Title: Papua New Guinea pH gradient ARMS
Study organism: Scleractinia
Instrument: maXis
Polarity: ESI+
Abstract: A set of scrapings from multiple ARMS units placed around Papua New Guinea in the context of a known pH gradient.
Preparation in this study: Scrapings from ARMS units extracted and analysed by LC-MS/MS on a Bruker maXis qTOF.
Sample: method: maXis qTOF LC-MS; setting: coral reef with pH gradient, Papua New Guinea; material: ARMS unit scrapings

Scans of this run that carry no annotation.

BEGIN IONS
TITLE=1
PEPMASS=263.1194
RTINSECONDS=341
261.128 100
203.139 19
263.119 17
147.031 16
131.001 15
203.064 15
97.028 15
218.132 15
173.011 15
124.997 14
147.118 14
149.092 14
177.037 14
206.150 13
177.002 13
223.178 13
152.993 13
156.992 13
193.057 12
221.146 12
189.003 12
140.981 11
199.017 11
218.038 11
185.100 11
149.063 11
119.086 11
225.139 11
END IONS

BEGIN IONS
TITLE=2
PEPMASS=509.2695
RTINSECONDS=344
509.275 100
344.891 14
128.950 10
140.139 10
255.103 9
158.960 9
204.066 9
313.182 8
426.920 8
95.084 8
295.142 8
329.163 8
507.355 8
373.318 8
507.315 8
320.144 7
403.234 7
171.027 7
294.940 7
324.202 7
475.198 7
240.098 7
175.069 7
264.155 7
408.330 7
437.158 7
223.050 6
396.303 6
END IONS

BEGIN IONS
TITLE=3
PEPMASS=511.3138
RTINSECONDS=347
511.320 100
280.176 27
109.099 26
311.915 26
171.082 25
134.094 23
127.050 22
204.877 22
509.283 21
217.092 21
251.162 21
268.188 21
434.312 20
183.117 20
346.167 19
256.892 19
330.069 18
403.146 18
173.091 18
222.191 17
428.380 17
403.218 17
509.334 17
196.116 17
311.170 16
443.170 16
286.174 16
467.222 15
END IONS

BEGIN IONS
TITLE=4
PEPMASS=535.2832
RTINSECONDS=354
535.288 100
533.341 16
421.236 14
454.085 13
294.941 11
207.991 11
165.047 11
512.160 11
389.173 11
303.027 10
166.061 10
290.925 10
275.186 9
492.247 9
513.219 9
501.898 9
274.872 8
337.159 8
381.247 8
338.227 8
338.117 7
142.938 7
298.190 7
403.158 7
184.915 7
412.730 7
476.319 7
497.369 7
END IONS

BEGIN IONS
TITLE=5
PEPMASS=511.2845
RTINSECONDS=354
511.291 100
280.172 17
143.090 7
259.208 7
233.161 6
315.002 6
267.137 6
281.179 6
411.263 6
261.131 6
132.100 6
171.074 6
481.204 5
161.093 5
225.112 5
246.156 5
249.150 5
318.221 5
109.101 5
161.131 5
507.195 5
327.181 5
104.108 5
224.115 5
314.201 5
185.056 5
231.093 5
282.162 5
END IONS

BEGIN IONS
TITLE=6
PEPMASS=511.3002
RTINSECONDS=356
511.295 100
280.176 43
224.113 18
120.878 15
342.254 14
371.177 14
358.092 13
141.091 13
311.157 12
315.201 12
341.227 12
437.138 12
109.106 12
159.124 12
171.079 12
181.994 11
467.392 11
311.189 11
509.289 10
165.088 10
178.137 10
323.133 10
506.335 10
282.179 10
284.162 10
288.915 10
426.078 10
174.089 10
END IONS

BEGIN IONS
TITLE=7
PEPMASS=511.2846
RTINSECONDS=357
511.289 100
280.175 34
148.003 12
157.102 12
262.893 12
213.092 10
232.977 10
270.155 10
95.053 10
224.109 10
453.234 9
111.024 9
109.102 9
194.082 9
259.192 9
132.098 8
241.152 8
134.095 8
211.091 8
494.291 8
281.104 8
362.130 8
144.083 8
161.091 8
331.164 8
452.298 7
369.259 7
467.173 7
END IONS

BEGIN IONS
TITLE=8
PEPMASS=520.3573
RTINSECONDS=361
520.363 100
302.027 18
383.228 17
416.304 17
98.094 16
281.110 15
460.272 14
321.250 14
144.103 14
179.903 14
236.149 14
158.963 14
416.271 14
508.819 13
387.337 13
433.207 13
184.074 12
375.240 12
314.212 12
384.202 12
200.063 12
415.269 12
501.381 12
315.183 12
394.222 12
319.889 11
359.260 11
461.195 11
END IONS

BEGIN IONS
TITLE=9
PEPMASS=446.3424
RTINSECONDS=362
236.148 100
446.345 97
144.102 17
157.029 15
297.156 15
211.207 14
243.028 14
262.886 13
286.087 13
105.069 13
428.339 13
162.011 12
196.133 12
237.153 12
286.239 12
199.026 11
387.259 11
388.313 11
115.962 10
186.108 10
388.784 10
121.064 10
199.158 10
295.115 10
362.163 10
153.925 9
200.243 9
207.011 9
END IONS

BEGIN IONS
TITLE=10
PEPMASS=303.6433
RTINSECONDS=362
240.101 100
184.073 94
217.950 62
259.169 60
113.097 56
129.070 56
119.086 52
212.236 52
186.953 51
295.132 50
218.973 49
282.895 49
186.084 48
225.088 46
152.984 45
247.078 45
174.112 44
104.106 42
187.117 42
182.106 40
211.155 40
224.029 40
241.068 38
246.037 37
252.067 37
106.071 35
277.130 33
213.236 32
END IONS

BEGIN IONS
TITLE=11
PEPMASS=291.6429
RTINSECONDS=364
104.109 100
184.072 50
130.999 31
162.946 30
181.023 30
240.097 27
105.071 24
228.980 24
210.964 23
185.081 20
112.990 20
192.956 19
198.973 18
167.046 17
240.029 16
118.927 16
207.998 16
132.006 15
225.041 15
166.059 14
158.034 13
197.116 13
253.096 13
239.150 13
180.954 13
213.961 12
128.985 12
154.954 12
END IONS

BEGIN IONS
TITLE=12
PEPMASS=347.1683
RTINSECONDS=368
289.152 100
266.139 95
191.020 93
233.107 61
247.075 60
293.055 60
119.081 59
234.043 53
109.020 53
203.126 51
194.120 50
129.068 49
228.060 49
255.043 49
156.036 47
307.174 45
147.029 43
163.013 43
219.054 43
275.149 42
272.912 41
213.004 40
203.030 40
249.150 37
272.886 36
287.203 36
328.296 36
130.997 34
END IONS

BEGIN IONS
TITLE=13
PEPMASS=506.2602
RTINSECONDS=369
506.267 100
184.074 79
104.109 43
263.168 19
401.152 18
503.310 18
360.847 18
125.004 17
270.233 17
175.109 17
210.103 17
290.134 17
466.230 17
426.764 17
301.104 17
445.306 17
158.962 16
349.174 16
168.078 15
199.068 15
320.195 15
321.121 14
486.313 14
173.081 14
220.936 14
504.308 14
326.831 13
251.237 13
END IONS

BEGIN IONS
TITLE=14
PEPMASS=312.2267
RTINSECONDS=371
98.985 100
137.062 22
107.055 13
123.120 12
154.936 12
268.955 12
232.937 11
197.130 10
155.043 9
143.010 9
170.110 9
225.106 9
190.956 8
116.995 8
258.939 8
95.084 8
174.896 8
203.149 8
221.096 8
210.054 8
45.990 8
170.913 8
123.080 7
159.119 7
268.280 7
293.213 7
249.222 7
264.104 7
END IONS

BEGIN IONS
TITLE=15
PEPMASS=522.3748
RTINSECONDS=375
522.381 100
184.071 11
236.150 6
109.101 4
187.157 4
404.359 4
286.889 4
460.240 4
470.978 4
146.977 4
520.275 4
293.895 4
314.271 4
191.178 4
100.111 3
198.094 3
472.322 3
288.915 3
104.104 3
110.106 3
144.102 3
214.164 3
119.086 3
217.113 3
96.090 3
240.984 3
292.141 3
313.157 3
END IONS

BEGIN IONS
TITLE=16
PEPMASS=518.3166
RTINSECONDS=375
459.251 100
146.981 26
417.289 21
460.252 19
313.280 18
457.266 18
457.147 17
144.106 15
104.106 15
157.096 14
249.115 14
389.231 14
249.137 13
398.183 13
295.159 13
394.870 13
485.054 13
404.023 12
458.293 12
399.240 12
104.120 12
163.008 12
410.223 12
481.300 11
149.128 11
286.896 11
461.244 11
95.082 10
END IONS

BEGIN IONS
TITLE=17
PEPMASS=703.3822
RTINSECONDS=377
703.386 100
410.351 15
701.434 14
294.930 12
412.350 12
532.307 11
565.346 11
238.922 10
436.219 10
288.925 9
638.273 9
286.148 9
360.178 9
542.341 9
558.448 9
683.437 9
357.140 8
371.096 8
521.853 8
572.852 8
183.115 8
266.201 8
347.892 8
348.289 8
228.120 8
415.796 8
213.076 8
254.135 8
END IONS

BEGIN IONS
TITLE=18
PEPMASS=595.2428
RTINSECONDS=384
595.249 100
282.979 24
375.038 19
264.969 18
535.262 17
529.245 15
507.228 15
534.267 13
283.009 13
104.107 13
369.233 13
415.225 11
415.902 11
411.301 10
230.964 10
201.007 10
228.975 10
537.221 10
220.936 10
246.981 10
484.945 10
183.003 9
199.147 9
365.193 9
538.233 9
357.026 9
553.779 9
313.200 9
END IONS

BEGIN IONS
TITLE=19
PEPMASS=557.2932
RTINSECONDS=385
239.237 100
313.275 73
314.272 25
257.246 24
554.421 23
275.252 21
125.132 20
173.079 19
190.999 19
290.141 17
95.088 15
425.187 15
303.163 14
341.159 14
165.165 14
258.254 14
325.872 14
313.919 13
341.265 13
437.209 13
179.169 13
104.109 13
109.102 13
291.129 13
481.013 13
156.188 12
527.200 12
286.994 12
END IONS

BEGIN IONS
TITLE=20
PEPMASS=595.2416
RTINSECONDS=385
595.247 100
369.232 46
104.109 37
184.076 22
535.284 22
264.962 22
301.002 22
147.111 21
592.810 21
319.896 19
465.861 19
507.223 19
392.257 18
411.292 18
121.033 18
295.201 17
390.316 17
441.456 17
536.333 17
146.983 17
313.211 17
410.816 17
536.297 17
209.130 16
535.237 16
374.878 15
121.105 15
282.980 15
END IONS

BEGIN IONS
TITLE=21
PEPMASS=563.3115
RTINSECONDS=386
104.109 100
105.108 96
395.476 49
561.315 46
158.961 45
531.296 45
405.373 43
473.990 42
275.150 42
357.155 41
295.235 40
308.184 40
496.274 40
507.971 40
226.956 39
227.955 39
352.212 39
490.311 38
429.153 38
445.189 38
539.176 37
147.012 36
560.327 36
307.245 35
469.830 35
294.955 34
203.109 34
370.246 34
END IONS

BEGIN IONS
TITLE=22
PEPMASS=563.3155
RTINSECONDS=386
563.319 100
104.109 31
470.012 9
116.105 9
291.114 8
379.081 8
260.066 8
158.965 8
132.099 7
221.095 7
226.943 7
313.175 7
434.200 7
275.915 7
331.097 7
361.243 7
479.341 7
418.853 7
387.297 7
401.273 7
462.194 7
520.312 7
357.154 7
357.105 6
426.315 6
461.279 6
161.128 6
227.175 6
END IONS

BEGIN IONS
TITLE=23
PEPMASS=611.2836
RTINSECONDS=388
611.284 100
567.300 28
568.287 18
538.257 17
390.181 16
391.283 16
549.274 15
211.111 13
348.210 13
308.186 13
465.233 13
601.401 12
505.295 12
258.112 12
569.304 12
592.271 12
441.245 11
200.947 11
438.911 11
371.858 11
457.253 11
319.223 11
465.568 11
457.142 11
607.459 10
251.969 10
507.799 10
552.266 10
END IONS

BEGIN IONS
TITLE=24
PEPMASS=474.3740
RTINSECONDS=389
236.148 100
237.145 31
456.366 26
272.140 21
317.139 19
397.163 19
355.205 17
439.266 17
291.179 17
277.183 16
342.169 16
315.104 16
144.099 16
437.200 16
174.080 15
333.049 15
200.947 15
216.149 15
365.195 14
384.830 14
472.391 14
389.199 14
337.169 13
472.342 13
133.103 13
405.151 13
412.386 13
189.172 12
END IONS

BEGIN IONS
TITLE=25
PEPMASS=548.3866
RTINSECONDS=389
548.391 100
273.132 12
431.228 12
112.121 12
299.207 12
282.694 11
350.241 11
414.154 10
336.888 10
544.191 10
100.113 9
187.106 9
339.688 9
379.232 9
355.216 9
351.311 8
359.222 8
486.267 8
119.085 8
482.335 8
495.085 8
361.239 8
459.290 8
532.260 8
237.150 8
398.854 8
494.815 7
107.967 7
END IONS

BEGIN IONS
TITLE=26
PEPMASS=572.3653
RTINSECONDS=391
184.072 100
467.315 30
409.788 20
220.942 19
303.156 19
167.068 18
288.918 18
402.292 18
244.902 17
104.109 17
450.204 17
383.115 16
408.833 16
321.032 16
329.192 16
503.164 16
365.317 16
158.958 15
515.819 15
185.078 15
371.207 15
479.194 15
133.099 15
169.982 15
512.284 14
355.112 14
424.826 14
146.980 14
END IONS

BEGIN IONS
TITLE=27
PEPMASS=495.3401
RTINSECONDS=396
495.341 100
411.286 49
409.293 46
492.275 43
327.226 43
493.272 43
328.235 29
220.933 25
137.098 22
355.227 21
193.118 18
449.225 18
187.106 17
104.110 16
146.062 16
258.174 15
412.285 15
178.105 15
493.091 15
184.075 14
192.935 14
205.122 14
323.318 14
398.251 14
418.809 14
225.043 13
441.380 13
435.209 12
END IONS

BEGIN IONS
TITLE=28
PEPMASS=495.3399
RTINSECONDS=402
327.229 100
495.343 69
355.223 38
328.232 34
411.278 22
381.227 19
493.329 19
401.165 19
419.166 18
365.144 17
493.284 16
282.170 16
315.164 16
357.331 16
194.941 15
360.883 15
384.157 15
345.245 14
112.997 14
117.068 14
184.074 13
257.904 13
194.206 13
349.191 13
357.229 13
383.152 13
145.094 13
230.008 13
END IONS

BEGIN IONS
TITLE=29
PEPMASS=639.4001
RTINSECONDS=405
309.118 100
373.239 63
371.162 60
128.064 58
294.107 50
145.101 47
279.058 47
311.111 44
233.130 43
328.145 42
165.090 41
541.019 41
619.348 41
544.121 40
579.275 39
335.206 39
467.265 38
313.213 37
407.273 37
226.161 35
377.316 34
381.223 34
409.151 34
531.355 34
565.131 34
637.261 34
158.968 33
216.931 33
END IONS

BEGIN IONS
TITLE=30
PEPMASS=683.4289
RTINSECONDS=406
683.434 100
315.140 30
681.211 29
425.108 25
158.966 19
425.194 18
492.197 18
164.929 17
183.066 17
331.749 16
392.875 16
482.829 16
347.898 15
373.225 15
407.702 15
528.858 15
351.318 15
432.096 15
519.183 15
555.197 15
656.296 14
313.178 14
303.221 14
330.898 14
556.206 14
323.078 14
493.098 14
421.235 13
END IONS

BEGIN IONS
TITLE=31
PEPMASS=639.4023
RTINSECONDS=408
639.408 100
549.354 19
237.143 8
199.151 8
281.948 8
193.162 8
107.088 7
355.111 7
215.146 7
377.254 7
245.041 6
289.161 6
119.083 6
187.111 6
559.393 6
315.150 6
121.100 6
225.126 6
247.121 6
457.282 6
499.291 6
185.077 6
237.106 6
365.191 6
632.317 6
187.146 6
371.166 6
433.267 6
END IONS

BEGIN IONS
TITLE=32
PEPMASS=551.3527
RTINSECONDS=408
551.353 100
531.282 12
104.114 10
270.310 10
488.411 9
194.935 9
335.129 9
533.412 8
282.312 8
209.149 8
220.932 8
231.138 8
223.097 8
236.147 8
301.155 7
226.954 7
450.258 7
508.279 7
363.280 7
388.336 7
271.316 7
371.110 7
462.258 7
504.280 7
507.332 7
549.218 7
361.207 7
503.404 7
END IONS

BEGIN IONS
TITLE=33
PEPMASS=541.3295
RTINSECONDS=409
541.335 100
497.357 11
224.113 10
272.114 10
276.161 10
198.975 10
290.090 10
135.000 9
226.958 9
510.135 9
441.292 9
332.229 9
207.128 8
522.222 8
142.938 8
339.187 8
323.090 8
485.309 8
263.170 8
305.096 8
394.867 8
476.319 7
292.899 7
237.100 7
268.951 7
360.869 7
539.402 7
239.005 7
END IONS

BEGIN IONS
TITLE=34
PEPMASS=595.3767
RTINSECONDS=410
595.385 100
201.123 10
503.241 10
320.227 10
549.096 10
342.902 9
515.105 9
319.230 9
439.217 9
175.958 8
349.203 8
177.089 8
362.311 8
372.158 8
575.327 8
579.530 8
372.884 8
421.307 7
467.202 7
233.087 7
365.074 7
530.160 7
371.214 7
438.825 7
355.089 6
263.128 6
300.921 6
401.220 6
END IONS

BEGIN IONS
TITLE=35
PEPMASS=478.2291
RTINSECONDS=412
478.234 100
250.178 46
200.063 23
410.231 17
417.331 16
195.929 15
165.085 15
123.117 14
230.890 13
411.226 13
194.081 13
236.914 13
167.199 12
149.057 12
228.137 12
164.919 12
448.220 12
305.843 12
412.260 12
152.027 11
233.085 11
119.088 11
275.122 11
346.274 11
450.241 10
98.021 10
147.081 10
193.087 10
END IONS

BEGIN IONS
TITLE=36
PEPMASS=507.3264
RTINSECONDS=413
507.332 100
421.235 8
156.105 8
367.309 7
107.086 7
236.923 7
335.009 7
476.826 7
199.067 7
382.195 7
207.062 7
488.311 6
505.358 6
318.118 6
405.219 6
425.210 6
104.102 6
171.060 6
212.139 6
201.103 6
429.304 6
122.070 5
301.069 5
375.162 5
384.959 5
141.052 5
210.178 5
119.051 5
END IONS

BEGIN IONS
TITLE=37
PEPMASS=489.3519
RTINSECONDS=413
317.207 100
489.353 22
318.212 22
319.202 10
195.133 7
442.224 6
401.174 6
447.284 5
487.325 5
273.083 5
220.930 5
173.076 5
419.168 4
236.142 4
392.871 4
430.302 4
322.867 4
420.184 4
474.417 4
270.992 4
471.392 4
253.119 4
145.995 4
487.427 4
433.242 4
145.061 4
209.117 4
307.855 4
END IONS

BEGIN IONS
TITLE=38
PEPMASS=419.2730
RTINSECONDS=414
419.275 100
293.132 14
239.115 10
214.916 9
335.213 9
155.070 9
349.180 9
175.145 9
237.045 9
333.163 8
137.128 8
142.061 8
275.126 8
294.141 8
78.111 8
417.300 8
289.137 7
176.103 7
324.295 7
116.069 7
141.069 7
240.061 7
292.127 7
240.937 7
361.197 7
144.061 6
361.258 6
414.222 6
END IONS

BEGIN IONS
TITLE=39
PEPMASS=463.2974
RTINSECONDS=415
463.302 100
294.317 24
199.081 16
268.307 15
312.326 14
377.196 14
387.242 13
259.127 12
186.082 11
194.930 11
401.230 11
207.096 11
312.196 11
170.982 11
221.104 11
379.162 11
133.098 10
289.134 10
156.068 10
282.235 10
331.217 10
351.251 10
378.194 10
446.331 10
259.941 9
262.924 9
337.151 9
460.267 9
END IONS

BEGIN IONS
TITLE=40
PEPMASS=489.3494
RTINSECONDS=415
317.209 100
489.356 63
318.212 38
120.964 35
176.988 32
427.258 30
390.284 23
445.272 21
446.261 21
263.121 21
139.114 20
332.221 20
224.926 19
268.892 18
458.155 18
421.194 17
473.360 17
391.275 17
240.956 16
166.081 16
445.207 15
401.178 15
171.029 14
263.939 14
365.073 14
123.117 14
480.235 14
180.076 14
END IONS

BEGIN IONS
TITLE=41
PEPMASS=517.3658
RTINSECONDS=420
517.371 100
515.416 12
194.937 9
129.985 9
122.101 9
393.175 9
379.802 8
239.180 8
506.141 7
341.168 7
131.083 6
385.197 6
478.331 6
177.086 6
443.262 6
484.269 6
261.107 6
263.932 6
406.915 6
241.194 6
415.203 6
287.202 6
393.135 6
515.312 6
226.952 6
243.778 6
327.176 5
466.883 5
END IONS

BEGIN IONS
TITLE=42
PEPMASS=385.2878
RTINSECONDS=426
385.289 100
264.045 14
118.000 12
342.165 10
235.152 10
232.936 10
112.989 9
203.038 9
324.317 9
144.927 8
263.086 8
190.878 8
319.201 7
244.926 6
130.076 5
342.190 4
END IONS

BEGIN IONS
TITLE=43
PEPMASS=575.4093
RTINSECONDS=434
575.412 100
573.387 17
188.101 16
281.214 15
226.947 15
475.269 14
418.326 13
307.256 13
235.245 12
543.320 12
473.297 11
251.124 11
322.282 11
495.291 11
168.071 11
513.495 11
223.140 11
463.117 11
149.022 10
441.891 10
288.923 10
480.769 10
493.362 10
187.144 9
109.097 9
375.137 9
497.210 9
434.961 9
END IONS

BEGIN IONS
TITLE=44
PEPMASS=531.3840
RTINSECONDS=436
531.387 100
529.351 21
264.134 15
405.257 15
529.423 13
495.355 13
472.257 12
395.144 12
158.963 12
324.892 12
356.193 12
369.350 12
117.094 11
205.066 11
528.444 11
337.112 10
259.160 10
496.354 10
483.387 10
243.944 9
233.068 9
295.954 9
359.163 9
226.950 9
511.283 9
161.134 9
469.344 9
497.339 9
END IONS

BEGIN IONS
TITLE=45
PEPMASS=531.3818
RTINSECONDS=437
531.386 100
495.345 22
529.281 14
150.063 14
291.050 14
107.968 13
363.225 12
414.150 12
203.055 11
236.155 11
306.885 11
372.162 11
379.229 11
305.134 11
199.146 10
517.199 10
486.238 10
411.191 9
330.906 9
262.915 9
327.004 8
385.190 8
457.314 8
516.172 8
529.347 8
336.286 8
482.410 8
320.907 8
END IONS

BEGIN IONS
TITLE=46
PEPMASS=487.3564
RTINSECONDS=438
487.363 100
367.192 14
368.198 9
185.043 8
393.176 8
370.965 8
286.262 7
484.243 7
176.989 7
472.361 7
383.154 7
420.321 7
291.166 7
318.886 7
418.178 7
149.131 7
309.198 7
292.168 7
339.113 7
485.350 6
421.122 6
240.132 6
319.142 6
401.730 6
485.269 6
213.088 5
419.180 5
235.162 5
END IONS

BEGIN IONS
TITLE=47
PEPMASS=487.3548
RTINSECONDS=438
487.361 100
367.193 34
158.960 8
109.101 7
208.083 7
445.281 6
368.194 6
261.137 6
204.046 5
124.018 5
369.204 5
407.800 5
150.124 5
157.097 5
167.109 5
473.196 5
213.152 5
300.921 5
223.125 5
228.177 5
451.265 5
303.863 5
86.911 4
355.213 4
413.357 4
401.084 4
200.945 4
475.207 4
END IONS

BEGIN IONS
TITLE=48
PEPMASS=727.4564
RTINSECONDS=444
727.461 100
401.268 29
517.374 15
590.838 15
345.960 14
350.181 13
184.069 13
525.043 13
679.430 13
502.866 13
525.878 12
401.234 12
600.357 12
463.217 11
288.935 11
402.112 11
372.157 11
418.885 10
710.445 10
416.067 10
158.967 10
215.947 10
347.178 10
377.231 10
409.871 10
662.444 10
464.851 9
618.852 9
END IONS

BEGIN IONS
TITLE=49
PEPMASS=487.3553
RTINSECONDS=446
487.361 100
217.048 18
427.191 17
309.162 16
385.193 16
199.022 15
368.194 14
396.271 14
322.978 13
367.229 13
226.215 12
281.140 12
485.378 12
405.796 12
342.713 11
399.208 11
424.185 11
310.897 10
482.995 10
320.365 10
363.159 9
304.140 8
216.114 7
422.232 6
END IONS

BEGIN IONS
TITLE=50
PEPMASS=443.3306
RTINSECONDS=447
443.333 100
220.931 17
329.109 16
174.932 15
371.195 13
143.081 13
115.955 12
323.200 11
187.149 11
375.991 11
441.258 11
90.984 10
303.152 10
293.217 10
341.249 10
342.242 9
327.302 9
423.329 7
355.231 7
329.853 7
441.308 5
END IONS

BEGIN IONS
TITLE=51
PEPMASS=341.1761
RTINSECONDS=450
341.177 100
111.983 33
233.835 22
211.060 22
231.071 22
205.058 20
163.078 19
183.032 18
110.977 17
169.028 17
131.091 17
180.097 16
185.039 16
165.023 16
169.059 16
229.091 15
166.035 15
49.006 15
162.068 15
193.057 15
118.976 14
128.986 14
129.104 14
152.083 14
139.010 14
151.045 14
215.055 14
95.082 14
END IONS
